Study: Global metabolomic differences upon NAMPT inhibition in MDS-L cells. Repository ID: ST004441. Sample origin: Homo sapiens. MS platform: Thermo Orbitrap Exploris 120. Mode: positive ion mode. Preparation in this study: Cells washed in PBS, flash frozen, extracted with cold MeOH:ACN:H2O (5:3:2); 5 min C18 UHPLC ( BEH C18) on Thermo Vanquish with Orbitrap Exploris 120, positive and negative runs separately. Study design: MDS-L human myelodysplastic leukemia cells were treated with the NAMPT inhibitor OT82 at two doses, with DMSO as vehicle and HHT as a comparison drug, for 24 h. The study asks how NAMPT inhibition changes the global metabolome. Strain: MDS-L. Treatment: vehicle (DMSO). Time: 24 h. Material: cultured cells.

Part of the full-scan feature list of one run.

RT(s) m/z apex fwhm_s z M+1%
130 257.580 9.5e4 2 - -
130 248.170 9.3e4 15 - -
130 234.071 9.2e4 1 - -
130 249.206 8.5e4 1 - -
130 177.055 8.2e4 2 - -
130 75.100 7.3e4 2 - -
130 149.023 6.5e4 1 - -
130 515.136 3.9e5 2 1 30
130 271.188 2.2e5 2 - -
130 295.191 2.2e5 2 - -
130 573.169 1.7e5 2 - -
130 277.096 1.6e5 2 - -
130 495.153 1.4e5 2 - -
130 641.156 1.3e5 2 - -
130 278.093 9.7e4 1 - -
130 456.170 8.4e4 2 - -
130 718.505 7.4e4 2 - -
130 340.321 4.0e5 2 - -
130 163.991 1.1e5 1 - -
130 236.069 9.9e4 2 - -
131 616.463 1.4e5 3 - -
131 254.585 1.2e5 2 - -
131 68.994 1.1e5 4 - -
131 67.042 1.0e5 2 - -
131 84.081 5.6e4 1 - -
131 83.208 2.8e5 2 - -
131 99.014 1.7e5 3 - -
131 134.095 1.7e5 3 - -
131 134.097 1.7e5 2 - -
131 172.170 9.4e4 2 - -
131 621.419 1.6e5 2 - -
131 709.661 3.4e5 2 1 67
132 699.632 2.9e5 2 1 45
132 726.560 1.3e5 4 - -
132 183.988 1.0e5 3 - -
133 132.531 1.2e5 2 - -
133 573.169 8.9e4 2 - -
133 80.037 2.7e5 81 - -
133 99.014 2.1e5 2 - -
133 111.522 1.1e5 2 - -
133 145.986 1.1e5 14 - -
133 180.990 1.1e5 26 - -
133 163.991 7.1e4 7 - -
133 138.995 6.1e4 5 - -
133 82.048 1.1e5 2 - -
133 542.427 7.6e4 3 - -
133 278.209 7.2e4 1 - -
133 426.358 3.4e5 3 - -
133 77.999 1.2e5 2 - -
134 205.017 2.3e5 19 - -
134 209.946 1.4e5 9 - -
134 90.507 1.2e5 6 - -
134 90.008 1.2e5 1 - -
134 451.209 1.1e5 4 - -
134 500.380 9.4e4 1 - -
134 413.287 7.1e4 2 - -
134 454.374 6.2e4 4 - -
134 500.277 4.4e4 2 - -
134 256.300 4.4e4 3 - -
134 456.353 7.4e4 1 - -
134 830.568 5.8e4 5 - -
134 282.142 5.5e4 1 - -
134 535.288 4.6e4 1 - -
134 331.189 4.3e4 2 - -
134 235.133 3.8e4 2 - -
134 127.039 3.3e4 2 - -
134 111.969 3.3e4 4 - -
134 346.347 1.4e5 2 1 39
134 328.357 1.3e5 3 - -
134 412.327 8.1e4 1 - -
134 430.259 5.9e4 2 - -
134 610.184 5.9e4 6 - -
134 109.524 4.1e4 4 - -
134 288.253 5.1e5 2 1 16
134 310.236 8.0e4 2 - -
134 368.301 5.6e4 2 - -
134 417.283 5.0e4 1 - -
134 91.505 4.7e4 4 - -
134 164.930 4.3e4 3 - -
134 174.953 4.3e4 3 - -
134 496.385 3.5e4 2 - -
135 302.233 3.9e5 2 1 19
135 128.118 3.8e5 5 - -
135 330.264 2.4e5 2 - -
135 285.206 1.9e5 2 - -
135 372.347 1.3e5 2 - -
135 754.536 1.3e5 10 - -
135 440.869 9.8e4 11 - -
135 323.162 8.1e4 2 - -
135 96.068 8.0e4 2 - -
135 766.575 6.2e4 6 - -
135 811.604 5.7e4 5 - -
135 768.553 5.1e4 7 - -
135 744.554 5.0e4 2 - -
135 205.159 4.6e4 2 - -
135 230.211 4.6e4 2 - -
135 502.280 4.2e4 1 - -
135 319.188 4.2e4 2 - -
135 718.575 3.9e4 4 - -
135 720.591 3.7e4 3 - -
135 109.076 3.6e4 2 - -
135 457.314 3.5e4 3 - -
135 112.519 3.4e4 4 - -
135 358.347 1.6e5 3 1 27
135 122.071 1.1e5 2 - -
135 329.230 9.8e4 2 - -
135 679.461 9.1e4 2 1 51
135 674.505 8.8e4 2 - -
135 399.764 7.5e4 3 2 49
135 100.510 6.8e4 4 - -
135 804.552 6.4e4 8 - -
135 200.972 4.8e4 2 - -
135 768.589 4.7e4 8 1 69
135 718.539 4.5e4 2 - -
135 788.613 4.0e4 2 - -
135 376.357 3.9e4 2 - -
135 371.277 3.9e4 3 - -
135 169.170 3.5e4 4 - -
135 440.202 3.3e4 2 - -
135 474.285 1.4e5 3 1 34
135 186.981 1.1e5 9 - -
135 90.008 9.6e4 3 - -
135 488.301 6.7e4 2 - -
135 408.257 5.8e4 1 - -
135 281.247 4.8e4 2 - -
135 465.225 3.4e4 2 - -
136 414.241 3.4e5 2 1 27
136 391.165 2.3e5 1 1 27
136 99.014 1.7e5 4 - -
136 159.969 1.7e5 4 - -
136 193.122 9.6e4 1 - -
136 806.569 5.3e4 4 - -
136 299.258 5.1e4 1 - -
136 129.127 4.9e4 1 - -
136 748.528 4.5e4 4 - -
136 361.234 4.4e4 2 - -
136 181.988 4.4e4 5 - -
136 772.585 3.7e4 5 - -
136 114.091 3.0e4 5 - -
136 184.986 2.1e5 9 - -
136 450.217 1.7e5 1 1 18
136 427.141 1.4e5 1 1 26
136 386.209 1.1e5 1 1 25
136 111.522 1.1e5 5 - -
136 369.182 1.0e5 1 - -
136 446.254 5.7e4 3 - -
136 422.186 5.3e4 1 - -
136 149.060 4.9e4 2 - -
136 550.270 4.8e4 2 - -
136 111.117 4.8e4 2 - -
136 405.159 4.1e4 2 - -
136 321.240 3.2e4 8 - -
136 314.269 3.2e4 3 - -
136 116.071 2.9e4 3 - -
136 367.246 2.9e4 5 - -
136 427.221 2.9e4 7 - -
136 111.092 2.4e5 4 - -
136 101.071 2.1e5 3 - -
136 209.154 1.9e5 2 1 14
136 153.114 1.5e5 3 - -
136 182.009 1.1e5 2 - -
136 199.169 7.8e4 2 - -
136 155.129 7.6e4 3 - -
136 623.304 5.1e4 1 - -
136 785.589 5.0e4 5 - -
136 291.193 3.5e4 3 - -
136 512.416 3.2e4 4 - -
136 680.481 5.0e4 14 - -
136 323.123 3.4e4 2 - -
136 362.853 3.3e4 5 - -
136 480.244 2.9e4 3 - -
137 502.317 1.3e5 1 1 27
137 435.177 4.5e4 5 - -
137 547.163 3.3e4 1 - -
137 326.378 1.4e5 3 1 31
137 327.214 1.2e5 5 - -
137 780.552 7.2e4 12 - -
137 449.294 4.2e4 9 - -
137 637.469 3.2e4 4 - -
137 468.390 3.2e4 3 - -
137 444.274 6.3e4 3 1 32
137 112.520 4.6e4 2 - -
137 572.437 4.2e4 2 - -
137 209.013 3.5e4 4 - -
137 429.319 2.9e4 6 - -
137 83.061 4.6e5 2 - -
137 316.248 3.8e4 3 - -
138 444.251 1.6e5 2 1 28
138 321.204 1.9e5 3 1 17
138 101.071 1.2e5 2 - -
138 421.175 7.4e4 1 - -
138 344.280 5.1e4 2 - -
138 602.448 4.9e4 1 - -
138 350.290 3.8e4 5 - -
138 548.291 3.8e4 1 - -
138 96.068 3.7e4 4 - -
138 263.128 4.5e4 2 - -
138 115.076 3.3e4 1 - -
138 478.236 4.2e5 1 1 26
138 251.128 1.6e5 1 - -
